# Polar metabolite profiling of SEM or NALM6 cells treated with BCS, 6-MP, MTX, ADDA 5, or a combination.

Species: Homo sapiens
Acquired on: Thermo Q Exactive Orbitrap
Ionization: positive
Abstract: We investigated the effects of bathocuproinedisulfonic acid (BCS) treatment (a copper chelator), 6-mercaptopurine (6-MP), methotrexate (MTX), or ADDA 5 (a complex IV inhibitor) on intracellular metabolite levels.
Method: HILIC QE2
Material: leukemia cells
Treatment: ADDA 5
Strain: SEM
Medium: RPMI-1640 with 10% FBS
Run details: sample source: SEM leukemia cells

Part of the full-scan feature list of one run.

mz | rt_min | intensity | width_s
129.092 | 7.54 | 2.1e5 | 13
139.988 | 7.54 | 2.1e5 | 27
89.071 | 7.54 | 1.8e5 | 13
152.034 | 7.54 | 1.7e5 | 13
208.082 | 7.54 | 1.6e5 | 9
152.016 | 7.54 | 1.6e5 | 27
153.114 | 7.57 | 2.4e5 | 21
433.331 | 7.57 | 1.6e5 | 22
125.082 | 7.61 | 5.3e5 | 7
197.103 | 7.61 | 1.8e5 | 16
85.076 | 7.64 | 1.2e6 | 12
178.109 | 7.64 | 4.0e5 | 31
138.103 | 7.64 | 3.2e5 | 38
202.109 | 7.64 | 1.8e5 | 34
153.066 | 7.69 | 1.5e6 | 13
580.068 | 7.69 | 3.3e5 | 19
308.087 | 7.69 | 2.6e5 | 22
788.615 | 7.69 | 2.4e5 | 13
135.081 | 7.69 | 2.0e5 | 32
232.129 | 7.69 | 1.8e5 | 15
354.987 | 7.69 | 1.6e5 | 12
288.090 | 7.69 | 1.5e5 | 32
150.076 | 7.71 | 6.7e5 | 24
132.066 | 7.71 | 6.1e5 | 10
302.087 | 7.71 | 3.8e5 | 15
286.055 | 7.71 | 3.8e5 | 13
233.113 | 7.71 | 3.0e5 | 13
293.106 | 7.71 | 2.6e5 | 13
438.060 | 7.71 | 2.0e5 | 15
203.074 | 7.71 | 1.6e5 | 9
164.055 | 7.74 | 7.4e5 | 9
225.072 | 7.76 | 6.4e5 | 24
537.145 | 7.76 | 3.0e5 | 15
148.097 | 7.76 | 2.7e5 | 9
294.117 | 7.76 | 1.8e5 | 13
146.118 | 7.79 | 1.7e6 | 13
307.066 | 7.79 | 1.5e6 | 21
296.097 | 7.79 | 1.0e6 | 22
289.055 | 7.79 | 9.0e5 | 21
126.055 | 7.79 | 6.1e5 | 13
196.061 | 7.79 | 5.0e5 | 69
495.135 | 7.79 | 2.9e5 | 15
304.102 | 7.79 | 2.4e5 | 13
426.125 | 7.79 | 2.4e5 | 21
551.108 | 7.79 | 2.2e5 | 19
663.453 | 7.79 | 2.0e5 | 44
396.085 | 7.79 | 1.8e5 | 24
261.080 | 7.79 | 1.8e5 | 30
160.133 | 7.79 | 1.7e5 | 9
177.087 | 7.79 | 1.5e5 | 13
140.082 | 7.84 | 1.7e6 | 6
81.045 | 7.84 | 1.3e6 | 12
125.084 | 7.84 | 9.3e5 | 10
163.098 | 7.84 | 7.0e5 | 22
99.055 | 7.84 | 5.6e5 | 7
165.077 | 7.84 | 1.6e5 | 22
308.069 | 7.86 | 2.5e5 | 19
135.077 | 7.86 | 2.0e5 | 12
110.024 | 7.86 | 1.7e5 | 24
260.076 | 7.89 | 1.2e6 | 22
122.081 | 7.89 | 1.1e6 | 16
318.079 | 7.89 | 1.0e6 | 16
242.066 | 7.89 | 5.8e5 | 24
290.087 | 7.89 | 5.7e5 | 28
327.103 | 7.89 | 5.5e5 | 21
400.098 | 7.89 | 5.4e5 | 10
415.155 | 7.89 | 2.7e5 | 13
322.113 | 7.89 | 2.5e5 | 46
543.157 | 7.89 | 2.5e5 | 24
385.136 | 7.89 | 2.4e5 | 9
231.030 | 7.89 | 2.3e5 | 35
255.097 | 7.89 | 2.3e5 | 24
231.061 | 7.89 | 2.2e5 | 22
329.048 | 7.89 | 2.1e5 | 15
150.128 | 7.89 | 1.9e5 | 60
246.108 | 7.89 | 1.8e5 | 18
124.100 | 7.89 | 1.8e5 | 10
130.159 | 7.89 | 1.6e5 | 12
262.092 | 7.91 | 8.9e5 | 56
89.035 | 7.91 | 7.8e5 | 18
155.093 | 7.91 | 1.9e5 | 29
186.040 | 7.91 | 1.9e5 | 25
276.118 | 7.91 | 1.6e5 | 13
318.129 | 7.96 | 2.9e5 | 12
663.069 | 7.96 | 2.3e5 | 12
147.092 | 7.96 | 1.7e5 | 19
97.076 | 7.96 | 1.7e5 | 13
143.045 | 7.96 | 1.7e5 | 25
170.092 | 7.96 | 1.5e5 | 10
147.029 | 7.98 | 1.2e6 | 28
236.076 | 7.98 | 1.1e6 | 16
144.066 | 7.98 | 9.8e5 | 18
433.091 | 7.98 | 7.9e5 | 16
243.097 | 7.98 | 7.7e5 | 16
252.108 | 7.98 | 7.4e5 | 31
173.092 | 7.98 | 7.0e5 | 16
162.040 | 7.98 | 6.3e5 | 18
319.113 | 7.98 | 5.1e5 | 13
339.082 | 7.98 | 3.8e5 | 10
168.066 | 7.98 | 3.7e5 | 63
188.055 | 7.98 | 3.5e5 | 29
313.103 | 7.98 | 3.4e5 | 68
444.124 | 7.98 | 2.9e5 | 40
409.117 | 7.98 | 2.8e5 | 37
371.108 | 7.98 | 2.7e5 | 43
379.087 | 7.98 | 2.7e5 | 15
170.045 | 7.98 | 2.2e5 | 31
393.113 | 7.98 | 2.1e5 | 21
285.108 | 7.98 | 2.1e5 | 27
191.038 | 7.98 | 2.0e5 | 12
297.108 | 7.98 | 1.9e5 | 10
194.066 | 7.98 | 1.8e5 | 18
468.070 | 7.98 | 1.8e5 | 15
260.124 | 7.98 | 1.8e5 | 32
384.103 | 7.98 | 1.8e5 | 35
223.101 | 7.98 | 1.7e5 | 18
360.112 | 7.98 | 1.7e5 | 10
236.014 | 7.98 | 1.7e5 | 21
195.061 | 7.98 | 1.6e5 | 29
415.080 | 8.01 | 1.0e6 | 18
103.087 | 8.01 | 7.7e5 | 13
347.108 | 8.01 | 6.8e5 | 27
87.092 | 8.01 | 5.7e5 | 13
385.127 | 8.01 | 3.6e5 | 12
198.089 | 8.01 | 3.2e5 | 12
128.118 | 8.01 | 2.8e5 | 12
406.097 | 8.01 | 2.8e5 | 24
353.043 | 8.01 | 2.7e5 | 10
146.081 | 8.01 | 2.4e5 | 29
246.001 | 8.01 | 2.2e5 | 31
206.066 | 8.01 | 2.2e5 | 30
413.064 | 8.01 | 2.2e5 | 31
195.038 | 8.01 | 2.1e5 | 12
89.071 | 8.01 | 1.9e5 | 18
344.097 | 8.01 | 1.7e5 | 25
438.060 | 8.01 | 1.7e5 | 21
369.092 | 8.01 | 1.6e5 | 13
411.151 | 8.01 | 1.6e5 | 10
395.071 | 8.03 | 3.1e5 | 7
427.098 | 8.03 | 2.0e5 | 24
128.071 | 8.03 | 1.7e5 | 35
370.074 | 8.03 | 1.6e5 | 15
376.134 | 8.08 | 1.0e6 | 25
346.087 | 8.08 | 8.2e5 | 19
348.092 | 8.08 | 7.4e5 | 31
448.119 | 8.08 | 3.4e5 | 7
367.017 | 8.08 | 3.2e5 | 9
474.081 | 8.08 | 1.6e5 | 9
311.108 | 8.08 | 1.6e5 | 29
234.097 | 8.11 | 1.7e6 | 21
247.129 | 8.11 | 3.2e5 | 12
244.129 | 8.11 | 1.9e5 | 18
223.071 | 8.16 | 2.9e5 | 21
149.027 | 8.18 | 1.7e6 | 10
417.113 | 8.18 | 1.2e6 | 16
237.108 | 8.18 | 5.4e5 | 16
415.097 | 8.18 | 5.1e5 | 13
810.132 | 8.18 | 4.9e5 | 12
399.103 | 8.18 | 4.7e5 | 25
154.044 | 8.18 | 4.0e5 | 7
313.066 | 8.18 | 3.8e5 | 12
159.076 | 8.18 | 3.6e5 | 24
442.108 | 8.18 | 3.6e5 | 18
368.108 | 8.18 | 3.5e5 | 25
291.118 | 8.18 | 3.2e5 | 44
384.092 | 8.18 | 3.1e5 | 13
422.032 | 8.18 | 2.9e5 | 7
215.055 | 8.18 | 2.9e5 | 18
167.052 | 8.18 | 2.5e5 | 7
439.044 | 8.18 | 2.2e5 | 7
278.027 | 8.18 | 2.2e5 | 9
74.024 | 8.18 | 2.1e5 | 18
441.161 | 8.18 | 1.5e5 | 46
306.074 | 8.18 | 1.5e5 | 9
339.102 | 8.18 | 1.5e5 | 9
230.066 | 8.21 | 1.2e6 | 18
295.113 | 8.21 | 8.1e5 | 15
403.098 | 8.21 | 7.7e5 | 31
416.129 | 8.21 | 4.1e5 | 56
397.135 | 8.21 | 3.2e5 | 18
163.071 | 8.21 | 3.0e5 | 16
334.113 | 8.21 | 2.8e5 | 40
305.134 | 8.21 | 2.4e5 | 13
123.040 | 8.21 | 2.2e5 | 47
273.108 | 8.21 | 1.9e5 | 57
213.160 | 8.21 | 1.8e5 | 43
330.081 | 8.21 | 1.7e5 | 24
130.159 | 8.21 | 1.5e5 | 16
123.055 | 8.23 | 1.7e6 | 12
204.087 | 8.23 | 1.5e6 | 13
149.035 | 8.23 | 1.1e6 | 12
269.076 | 8.23 | 9.6e5 | 18
109.040 | 8.23 | 7.8e5 | 7
216.050 | 8.23 | 7.0e5 | 12
186.076 | 8.23 | 6.3e5 | 22
151.050 | 8.23 | 4.3e5 | 12
306.129 | 8.23 | 4.3e5 | 18
224.066 | 8.23 | 3.1e5 | 16
572.117 | 8.23 | 2.7e5 | 37
140.071 | 8.23 | 2.6e5 | 15
